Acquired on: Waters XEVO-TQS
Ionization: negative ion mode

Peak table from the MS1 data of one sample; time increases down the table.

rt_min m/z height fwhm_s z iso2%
0.22 218.179 3.7e6 16 - -
0.26 254.670 3.3e6 18 - -
0.26 263.568 2.5e6 32 - -
0.31 338.789 4.1e6 24 - -
0.31 218.115 3.5e6 47 - -
0.31 165.042 3.3e6 11 - -
0.31 174.901 3.2e6 16 - -
0.35 289.752 3.6e6 13 - -
0.35 150.957 3.2e6 18 - -
0.35 238.025 3.1e6 26 - -
0.40 118.881 4.0e6 16 - -
0.40 175.093 2.3e6 16 - -
0.44 276.948 3.9e6 18 - -
0.44 185.977 3.6e6 42 - -
0.44 241.290 3.0e6 24 - -
0.44 150.829 2.9e6 26 - -
0.44 286.103 2.7e6 29 - -
0.48 240.714 3.9e6 47 - -
0.48 135.463 3.6e6 24 - -
0.48 156.847 3.6e6 95 - -
0.48 186.041 3.2e6 26 - -
0.48 156.655 3.2e6 21 - -
0.48 264.593 3.1e6 24 - -
0.48 267.538 2.9e6 29 - -
0.48 293.465 2.6e6 16 - -
0.53 264.081 3.7e6 24 - -
0.53 263.953 3.4e6 40 - -
0.53 310.109 3.2e6 32 - -
0.53 298.970 3.1e6 34 - -
0.53 311.518 2.9e6 11 - -
0.53 249.100 2.6e6 18 - -
0.57 263.633 3.8e6 29 - -
0.62 174.773 3.9e6 29 - -
0.62 293.401 3.3e6 37 - -
0.66 241.738 3.3e6 18 - -
0.66 220.804 2.7e6 32 - -
0.66 275.028 2.4e6 24 - -
0.70 169.075 4.0e6 47 - -
0.70 158.447 3.8e6 29 - -
0.70 236.361 3.7e6 16 - -
